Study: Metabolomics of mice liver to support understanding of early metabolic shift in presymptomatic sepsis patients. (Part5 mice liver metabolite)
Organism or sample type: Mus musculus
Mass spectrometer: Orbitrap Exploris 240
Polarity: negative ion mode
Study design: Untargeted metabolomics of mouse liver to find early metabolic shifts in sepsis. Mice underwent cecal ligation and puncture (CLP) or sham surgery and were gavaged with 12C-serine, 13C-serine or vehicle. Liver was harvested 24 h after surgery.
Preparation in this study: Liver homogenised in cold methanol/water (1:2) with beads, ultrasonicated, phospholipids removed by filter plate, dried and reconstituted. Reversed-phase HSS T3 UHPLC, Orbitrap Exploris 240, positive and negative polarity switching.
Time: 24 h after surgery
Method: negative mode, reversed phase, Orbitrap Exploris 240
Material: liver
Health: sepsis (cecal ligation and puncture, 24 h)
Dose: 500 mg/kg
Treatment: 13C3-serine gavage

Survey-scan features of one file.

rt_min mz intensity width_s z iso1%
6.39 364.188 1.4e5 3 - -
6.39 808.477 6.4e4 3 2 102
6.39 630.288 5.9e4 3 - -
6.39 401.204 5.0e4 3 - -
6.40 193.877 1.3e5 83 - -
6.40 243.890 7.7e4 22 - -
6.41 277.123 2.7e5 3 1 14
6.41 313.100 1.7e5 3 - -
6.41 340.118 9.8e4 3 - -
6.41 274.120 8.9e4 3 - -
6.41 372.214 5.6e4 3 - -
6.41 152.978 4.6e4 84 - -
6.42 261.128 2.9e5 3 - -
6.42 699.405 1.0e5 3 - -
6.42 300.193 1.0e5 3 - -
6.42 385.246 6.4e4 3 - -
6.42 418.125 6.1e4 5 - -
6.42 832.469 5.6e4 3 - -
6.42 270.971 4.2e4 39 - -
6.44 784.379 8.6e4 3 2 113
6.44 537.242 8.1e4 3 - -
6.44 390.170 7.1e4 5 - -
6.44 962.506 5.2e4 3 - -
6.44 945.498 4.6e4 3 2 108
6.45 438.073 1.5e5 3 - -
6.45 407.144 1.1e5 3 - -
6.45 267.947 9.4e4 3 - -
6.45 428.044 9.2e4 3 - -
6.45 134.061 9.2e4 3 - -
6.45 277.976 7.9e4 3 - -
6.45 322.973 7.3e4 3 - -
6.45 303.924 5.7e4 3 - -
6.45 246.038 5.0e4 3 - -
6.46 146.082 2.5e5 3 - -
6.46 377.041 1.7e5 3 - -
6.46 367.013 1.7e5 3 - -
6.46 213.964 1.4e5 3 - -
6.46 331.036 1.2e5 3 - -
6.46 332.125 1.0e5 3 - -
6.46 268.096 9.5e4 3 - -
6.46 356.984 7.4e4 3 - -
6.46 366.180 6.8e4 3 - -
6.46 158.082 6.7e4 3 - -
6.47 314.209 8.9e4 3 - -
6.47 428.201 3.9e4 7 - -
6.47 428.288 3.9e4 3 - -
6.48 388.094 2.7e5 3 - -
6.48 378.065 2.0e5 3 - -
6.48 357.214 1.8e5 3 - -
6.48 138.907 1.1e5 105 - -
6.48 348.160 7.2e4 3 - -
6.48 368.036 6.0e4 3 - -
6.49 332.165 1.0e5 3 - -
6.49 375.170 1.0e5 3 - -
6.50 396.022 3.2e5 3 - -
6.50 375.121 2.9e5 3 - -
6.50 531.279 1.8e5 3 - -
6.50 754.448 1.6e5 3 - -
6.50 504.260 1.4e5 3 1 54
6.50 398.018 1.1e5 3 - -
6.50 385.993 1.0e5 3 - -
6.50 514.288 8.8e4 3 - -
6.50 361.053 8.7e4 2 - -
6.50 468.283 7.3e4 3 - -
6.50 387.990 5.8e4 3 - -
6.50 524.267 5.6e4 5 - -
6.50 456.294 5.0e4 3 - -
6.50 297.106 4.6e4 3 - -
6.50 829.449 4.1e4 3 - -
6.51 307.130 1.6e5 3 - -
6.51 271.166 1.0e5 3 - -
6.51 448.242 5.6e4 4 - -
6.52 377.133 2.4e5 3 - -
6.52 363.065 2.0e5 3 - -
6.52 388.005 1.8e5 3 - -
6.52 331.128 1.6e5 3 - -
6.52 499.239 1.5e5 5 1 20
6.52 544.299 1.5e5 3 - -
6.52 353.036 1.2e5 3 - -
6.52 389.013 1.2e5 3 - -
6.52 230.997 1.2e5 3 - -
6.52 390.002 1.0e5 3 - -
6.52 421.223 9.2e4 4 1 23
6.52 365.065 8.7e4 3 - -
6.52 399.115 7.8e4 3 - -
6.52 522.207 7.7e4 2 - -
6.52 318.110 7.0e4 3 - -
6.52 364.188 7.0e4 4 - -
6.52 796.361 7.0e4 3 - -
6.52 865.911 5.8e4 3 2 79
6.52 257.049 5.6e4 3 - -
6.52 392.219 5.5e4 3 - -
6.52 508.996 5.3e4 3 - -
6.52 362.057 5.0e4 3 - -
6.52 390.170 4.9e4 3 - -
6.52 471.208 4.2e4 5 - -
6.52 412.019 3.8e4 3 - -
6.54 358.198 2.0e5 3 - -
6.54 489.236 1.8e5 3 - -
6.54 709.877 9.9e4 3 2 55
